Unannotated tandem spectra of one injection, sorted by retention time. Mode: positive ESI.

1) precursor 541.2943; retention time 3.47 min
++++ (50-100%)	302.150
+++ (20-50%)	451.496	498.493	507.499	303.152	241.127	489.482
++ (5-20%)	403.193	381.728	454.887	258.153	216.099	390.722	417.240	331.692	442.479	522.207	399.354	519.268	145.093	424.257	496.743

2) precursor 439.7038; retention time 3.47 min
++++ (50-100%)	170.060	159.092
+++ (20-50%)	171.062	239.121	346.667	160.091	132.082
++ (5-20%)	111.081	417.191	438.197	431.199	211.076	162.011	318.886	382.144	284.146	337.655	332.146	408.196	260.133	303.963	188.912

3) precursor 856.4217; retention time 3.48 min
++++ (50-100%)	856.424
+++ (20-50%)	854.693	770.868
++ (5-20%)	343.204	699.241	753.026	130.058	591.369	704.281	765.397	599.322	627.309	685.328	453.259	495.378	514.233	357.023	592.275	675.868	684.375	637.953	658.713

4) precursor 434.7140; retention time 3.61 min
++++ (50-100%)	230.111	144.066	306.952	234.920	116.020	173.098	230.017	386.960	273.166	144.083	171.092	188.992	336.129	127.082	311.674	169.122	296.996	328.168	357.113	174.094
+++ (20-50%)	142.081	277.901

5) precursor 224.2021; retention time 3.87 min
++++ (50-100%)	224.201
+++ (20-50%)	101.948
++ (5-20%)	124.109	138.133	181.026	142.974	202.922	208.209	165.081	219.978	117.977	171.030	143.995	182.117	151.136	160.982	93.977	126.130	134.945	118.059

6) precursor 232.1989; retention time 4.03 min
++++ (50-100%)	209.195	223.192
+++ (20-50%)	210.187
++ (5-20%)	195.181	208.205	226.180	224.199	194.191	214.185	180.172	182.153
+ (0-5%)	196.171	206.190	223.240	230.202	97.106	138.126	152.140	197.168	222.184	97.993	160.141

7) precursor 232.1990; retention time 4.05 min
++++ (50-100%)	209.197
+++ (20-50%)	223.195	210.203
++ (5-20%)	152.949	222.208	208.212	107.082	160.145	180.171	220.206	192.940	195.175	132.993	210.194	228.949	209.063	211.869	158.926	217.030	224.198	134.942	143.126

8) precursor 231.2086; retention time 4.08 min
++++ (50-100%)	231.210
+++ (20-50%)	224.200
++ (5-20%)	222.188	223.186	215.968	101.955	107.048	209.196	126.061	227.972	132.125	149.905	222.204	157.109	213.192	152.946	152.969	143.005	124.107	154.996	180.892	99.983

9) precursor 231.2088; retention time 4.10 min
++++ (50-100%)	231.208
+++ (20-50%)	224.200
++ (5-20%)	183.010	225.213	128.989	158.936	210.184	222.196	168.158	178.941	217.204	222.221	187.030	196.175	208.190	206.187	152.944	186.016	165.129	212.951	223.190	209.193

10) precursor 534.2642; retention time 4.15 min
++++ (50-100%)	202.068
+++ (20-50%)	127.031	203.069
++ (5-20%)	142.059	218.111	231.133	290.987	95.085	205.085	172.015	304.843	318.214	261.129	487.810	139.074	188.120	207.136	153.000	128.042	378.190	290.098	324.956

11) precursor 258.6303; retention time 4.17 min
++++ (50-100%)	127.031	178.058	128.041	107.052	113.057	254.013	107.082	167.089	236.975	201.058	119.049	239.059	137.057	176.933	204.060	175.080	168.089	141.048	196.008	239.201	175.146	186.038

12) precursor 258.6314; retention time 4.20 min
++++ (50-100%)	127.033	137.054	95.054	188.913	177.159	143.053	171.033	200.903	106.077	251.160	239.097	156.056	168.086
+++ (20-50%)	160.990	257.103	190.077	254.956	158.104	167.079	172.969	175.897	224.950

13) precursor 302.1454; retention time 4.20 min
++++ (50-100%)	127.033	110.032	231.095	147.986	217.876	99.014	181.162	248.913	217.084	186.948	149.085	213.047	214.088	104.106	179.962	214.138	239.112	151.035	195.067	272.832	192.985	262.930

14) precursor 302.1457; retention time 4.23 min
++++ (50-100%)	205.048	209.089	217.076	145.050	191.014	129.039	109.066	128.039	231.102	234.125	219.890	277.076	127.035	139.035	153.057	203.038	129.082	232.107	239.092	110.974	121.079	262.917

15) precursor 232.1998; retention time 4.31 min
++++ (50-100%)	209.195	223.192
+++ (20-50%)	210.185
++ (5-20%)	195.180	232.201	132.132	121.103	124.125	138.129	112.122	94.077	162.014	206.195	200.193	125.120	224.195	122.097	196.176	211.185	147.116	195.927	127.030

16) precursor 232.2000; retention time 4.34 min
++++ (50-100%)	209.197
+++ (20-50%)	223.198	217.075	168.138
++ (5-20%)	136.973	145.023	187.084	108.087	123.122	131.007	163.029	214.048	226.973	143.995	195.187	208.186	224.202	232.202	216.120	134.945	146.935	175.921

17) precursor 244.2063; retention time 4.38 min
++++ (50-100%)	244.208
+++ (20-50%)	173.121	172.108	229.180	133.973
++ (5-20%)	159.096	119.961	187.068	200.142	160.110	155.984	134.961	160.987	124.980	203.004	137.031	227.120	175.027	242.193

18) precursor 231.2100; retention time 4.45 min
++++ (50-100%)	231.210
+++ (20-50%)	217.155	137.096	222.198
++ (5-20%)	153.070	95.087	125.120	170.115	210.186	222.224	166.162	229.070	107.016	111.047	152.143	194.189	225.198	133.102	215.082	141.058	224.205	100.931

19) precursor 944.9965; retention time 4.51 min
++++ (50-100%)	135.005
+++ (20-50%)	945.007	565.927	193.124	462.959	739.008	266.963	527.958	270.981	393.025	411.860	758.767	854.851	812.114	359.189	410.197	309.073	723.830	873.026	745.884	863.807	822.691

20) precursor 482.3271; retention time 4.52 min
++++ (50-100%)	482.327
+++ (20-50%)	150.940
++ (5-20%)	95.089	212.925	374.873	183.118	304.176	199.051	296.215	133.062	214.010	176.024	347.035	107.969	341.235	354.171	259.091	262.927	351.117	352.805	403.865	419.247

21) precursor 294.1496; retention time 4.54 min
++++ (50-100%)	127.034	218.119
+++ (20-50%)	202.084
++ (5-20%)	158.095	204.102	201.058	189.074	132.077	157.090	160.112	184.043	172.114	200.046	100.021	219.118	211.945	132.831	158.976	158.931	214.914	169.112	220.129

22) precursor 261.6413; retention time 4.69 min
++++ (50-100%)	143.093	121.003	109.099	105.069	222.139	178.903	170.097	112.006	206.107	107.087	256.079	115.057	91.052	166.041	187.038	235.128	132.002	136.929	147.126
+++ (20-50%)	202.070	190.082	199.102

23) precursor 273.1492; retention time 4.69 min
++++ (50-100%)	107.086	244.131	235.126	253.137	231.139	181.079	213.136	105.071	226.125	273.149
+++ (20-50%)	147.117	262.138	95.085	113.985	213.088

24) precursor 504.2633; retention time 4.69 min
++++ (50-100%)	504.265
++ (5-20%)	220.942	379.081	487.268	267.064	486.253	479.840	502.460	179.114	238.863	285.040	195.137	253.959	390.342	413.254	229.140	404.694	251.129
+ (0-5%)	302.894	424.270	461.299	468.234

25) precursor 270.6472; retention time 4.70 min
++++ (50-100%)	105.070	253.140	231.139	244.133	149.131	216.104	97.001	248.091
+++ (20-50%)	187.120	187.150

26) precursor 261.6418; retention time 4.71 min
++++ (50-100%)	106.036	157.147	146.106	240.854	134.010	247.008	177.002	201.163	97.079	218.061	158.906	133.104	152.089	164.981	121.105	146.998	191.033	127.034	196.133	223.077	244.136	235.122

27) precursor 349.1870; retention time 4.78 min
++++ (50-100%)	349.186
+++ (20-50%)	230.927	131.086	199.051	200.044	221.925	303.181	158.074	218.082	335.116	308.101	175.101	210.054	210.103
++ (5-20%)	192.140	190.951	253.979	84.874	95.047	175.924	337.174	323.237

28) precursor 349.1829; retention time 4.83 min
++++ (50-100%)	349.181
+++ (20-50%)	251.078
++ (5-20%)	111.009	196.920	265.012	267.887	115.036	189.006	172.961	200.012	268.852	176.939	275.148	276.202	292.905	295.191	147.077	167.058	212.095	235.128	204.886	246.036

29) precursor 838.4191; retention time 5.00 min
++++ (50-100%)	546.305
+++ (20-50%)	692.363	547.304	563.817
++ (5-20%)	693.352	286.275	742.925	282.177	277.116	322.243	488.317	396.294	636.808	761.983	597.250	615.816	678.780	693.383	818.120	590.814	226.949	498.880

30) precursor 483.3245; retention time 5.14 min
++++ (50-100%)	483.318
++ (5-20%)	320.041	218.181	206.933	101.945	408.284	104.106	465.316	312.845	321.047	365.237	265.194	481.264	233.133	409.318	439.331	316.042	176.148	209.132	262.910	379.321	410.306

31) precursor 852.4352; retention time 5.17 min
++++ (50-100%)	560.318
+++ (20-50%)	706.381	707.376	561.322	300.291	226.950	731.550
++ (5-20%)	688.374	325.132	708.401	808.985	230.074	852.445	107.969	786.429	561.366	681.800	666.824	524.752	670.839	471.865	449.230

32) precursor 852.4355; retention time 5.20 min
++++ (50-100%)	560.319
+++ (20-50%)	706.374	561.323	300.289
++ (5-20%)	707.375	808.003	270.978	301.289	107.967	560.406
+ (0-5%)	135.059	261.036	136.073	596.803	162.993	741.960	166.095	688.343	670.376	566.291	560.087	342.317

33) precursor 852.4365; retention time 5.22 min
++++ (50-100%)	560.317
+++ (20-50%)	561.321	706.373
++ (5-20%)	300.289	562.330	707.391	708.357	301.297
+ (0-5%)	808.009	670.353	158.969	261.033	226.949	611.167	374.904	355.956	322.900	809.059	134.998	558.283	356.910	759.994

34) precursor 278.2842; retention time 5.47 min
++++ (50-100%)	278.284
+++ (20-50%)	166.087	181.039	154.984	163.039	193.096	137.122	198.131	212.943	163.021	202.956	145.014	263.137
++ (5-20%)	110.980	200.988	228.935	97.991	130.900	254.940

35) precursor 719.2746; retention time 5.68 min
++++ (50-100%)	409.025
+++ (20-50%)	311.256
++ (5-20%)	391.016	135.135	451.199	238.024	315.163	331.066	244.967	275.961	107.965	455.207	570.824	410.035	561.722	408.841	411.021	117.088	701.233	437.193	226.951	237.177

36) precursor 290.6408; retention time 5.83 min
++++ (50-100%)	184.074	104.108	112.991
+++ (20-50%)	162.947	125.001	180.956	240.096	192.958	181.020	228.981
++ (5-20%)	136.933	166.065	236.980	105.112	210.968	95.085	251.094	105.071	154.945	121.019	91.054	273.012

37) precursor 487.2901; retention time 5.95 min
++++ (50-100%)	487.289
++ (5-20%)	362.284	253.908	176.997	186.072	427.273	157.107	168.114	150.073	185.042	357.165	203.041	361.278	401.265	235.085	345.120	417.224	271.236	366.211	119.084	133.115	360.808

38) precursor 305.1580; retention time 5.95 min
++++ (50-100%)	305.158
++ (5-20%)	192.960	91.057	295.821	243.064	244.014	272.115	180.031	236.984	181.028	212.069	260.155	222.014	287.059	263.156	196.892	262.940	296.055	166.061	164.953	274.158	286.156

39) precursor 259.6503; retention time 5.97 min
++++ (50-100%)	104.109	184.076	192.956	210.969	125.003	130.029
+++ (20-50%)	112.991	236.983	188.956	223.026	115.149	180.959	183.967	162.959	238.989	153.935	134.928	228.977	100.073	136.934	139.000	130.999

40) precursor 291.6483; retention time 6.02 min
++++ (50-100%)	240.101	184.075	125.000
+++ (20-50%)	162.947	180.962	166.065	181.027	104.107	112.989	253.103	118.920	236.081	240.024	162.044	163.018	247.906
++ (5-20%)	148.003	172.062	144.975	289.052	139.035	182.058

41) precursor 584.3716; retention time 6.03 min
++++ (50-100%)	104.108
+++ (20-50%)	584.368	497.209	479.183	243.949
++ (5-20%)	480.191	105.109	464.218	147.128	201.162	343.197	91.052	354.928	116.105	285.009	161.000	184.080	262.079	525.281	195.045	507.243	422.125

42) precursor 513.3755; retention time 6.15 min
++++ (50-100%)	104.107	184.074
+++ (20-50%)	124.999
++ (5-20%)	185.077	105.112	513.371	181.028	427.221	162.946	121.104	491.328	186.079
+ (0-5%)	334.202	486.840	454.277	283.158	325.200	116.103	457.212	432.264	454.206	457.263

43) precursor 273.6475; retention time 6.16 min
++++ (50-100%)	184.073
+++ (20-50%)	162.948	181.023	104.107	213.001	180.957	192.956	228.983	112.991
++ (5-20%)	136.957	257.010	99.985	163.143	146.008	243.002	144.999	242.054	131.002	150.115	164.963	165.035	240.033

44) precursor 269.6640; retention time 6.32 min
++++ (50-100%)	184.071	112.988	180.962	104.113	153.127	160.080
+++ (20-50%)	181.029	97.066	218.014	198.967	98.984	265.781	240.033	226.952	104.107	185.078	162.945	211.968	228.977	208.003	222.020	102.924

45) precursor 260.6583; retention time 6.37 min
++++ (50-100%)	104.106	184.075	180.959	162.948	192.956	210.968
+++ (20-50%)	112.992	228.976	222.020	136.931	226.022	174.948	240.026	258.041
++ (5-20%)	154.942	172.951	118.919	198.967	241.005	254.997	185.082	114.993

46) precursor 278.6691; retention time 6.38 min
++++ (50-100%)	184.072	104.107	210.968	112.993	131.001
+++ (20-50%)	228.978	180.958	240.033	136.931	270.161	192.958	226.013	254.994	181.970	198.968	118.922	258.047
++ (5-20%)	276.232	254.034	148.037	236.984	158.039

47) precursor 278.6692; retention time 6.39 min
++++ (50-100%)	104.108	184.072
+++ (20-50%)	192.961	210.969	228.976	112.990	162.946	180.961	222.022	230.961	191.091	174.954	254.997	260.837	261.284	163.950	239.130	196.139	236.987	259.112	167.041	274.105

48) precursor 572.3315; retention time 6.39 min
++++ (50-100%)	445.269	184.075
+++ (20-50%)	104.107	504.344
++ (5-20%)	446.270	505.342	423.223	513.181	555.362	431.222	327.292	446.321	97.973	343.160	486.199	511.169	467.310	279.170	424.245	482.760	485.222	125.003

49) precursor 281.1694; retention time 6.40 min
++++ (50-100%)	184.072	112.991	104.106	210.969	192.956
+++ (20-50%)	226.023	136.931	216.977	162.947	180.957	191.958	208.006	240.030	185.078	254.992	233.145	139.030	132.024	181.932	261.110
++ (5-20%)	261.158	278.050

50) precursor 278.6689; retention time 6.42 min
++++ (50-100%)	112.991	184.075	210.965	104.108	230.957	228.981
+++ (20-50%)	158.031	130.997	261.168	226.017	168.944	195.941	258.046	95.004	135.934	192.957	222.180	180.951	236.984	100.989	212.949	258.022

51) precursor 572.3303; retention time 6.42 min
++++ (50-100%)	184.073	504.344	104.107	445.269
+++ (20-50%)	515.319	158.962	446.275	229.951	302.070	155.011
++ (5-20%)	444.011	383.901	507.204	570.305	423.229	512.277	374.946	377.215	511.285	424.233	81.921	148.027

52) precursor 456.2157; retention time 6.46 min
++++ (50-100%)	456.215
++ (5-20%)	454.185
+ (0-5%)	304.058	171.111	249.891	295.037	122.064	186.926	224.139	121.097	306.106	159.119	284.096	306.078	154.081	123.082	149.007	451.177	305.298	223.997	269.232	439.289

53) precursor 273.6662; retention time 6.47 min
++++ (50-100%)	112.990	104.109	184.074	192.958
+++ (20-50%)	216.975	167.040	152.045	112.014	111.118	221.015	198.968	214.963	192.908	204.925	211.985	180.960	222.996	146.012	162.953	172.956	254.996	272.135

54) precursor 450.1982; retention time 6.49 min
++++ (50-100%)	450.199
+++ (20-50%)	432.193
++ (5-20%)	332.178	338.066	225.147	331.185	413.812	433.183	277.092	397.225	232.125	426.166	382.051	433.290	184.072	144.978	146.976	370.213	135.053	378.860	408.220	391.243

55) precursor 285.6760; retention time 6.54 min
++++ (50-100%)	104.105	180.956	255.002
+++ (20-50%)	192.954	158.039	210.969	258.037	112.989	136.930	184.075	244.036	140.032	282.793	149.061	268.164	162.948	236.985	118.920	131.000	266.144	268.138	124.999

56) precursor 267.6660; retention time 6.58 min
++++ (50-100%)	184.073	104.106	136.929	192.955	112.990
+++ (20-50%)	162.947	228.979	131.002	244.028	210.968	258.035	198.972	124.998	222.017	236.988	70.939	112.012	185.075	98.982	180.959
++ (5-20%)	150.041	130.024

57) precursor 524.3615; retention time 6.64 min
++++ (50-100%)	104.108	459.279	524.369	184.072
+++ (20-50%)	518.357	460.292	471.279	491.808	461.290	519.357	330.917	472.301	116.106	442.490	481.777	496.398	170.195	488.751	499.364
++ (5-20%)	128.073	230.047	367.694

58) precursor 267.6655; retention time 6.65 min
++++ (50-100%)	184.074	104.106	162.947	180.954
+++ (20-50%)	136.930	131.002	112.991	167.045	198.964	130.104	118.921	124.999	133.097	185.072	135.927	207.999	240.025	154.944	209.129	208.100	139.032	123.119

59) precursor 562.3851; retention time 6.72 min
++++ (50-100%)	503.313
+++ (20-50%)	104.107	504.312
++ (5-20%)	562.377	459.284	493.777	560.357	505.323	105.123	220.925	184.078	371.226	451.296	307.155	347.254	500.357	104.141	176.989
+ (0-5%)	358.895	403.270	146.986	503.389

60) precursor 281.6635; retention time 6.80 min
++++ (50-100%)	184.074
+++ (20-50%)	112.988	104.107	162.946
++ (5-20%)	125.004	210.970	149.029	105.118	120.137	96.854	247.068	139.030	148.025	227.090	222.995	113.140	167.048	136.932	137.022	185.070	252.123	236.981

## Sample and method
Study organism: Scleractinia
Instrument: maXis
Preparation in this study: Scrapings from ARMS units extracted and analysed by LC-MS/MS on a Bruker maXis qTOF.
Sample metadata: method: maXis qTOF LC-MS; material: ARMS unit scrapings; setting: coral reef with pH gradient, Papua New Guinea
Project: Papua New Guinea pH gradient ARMS
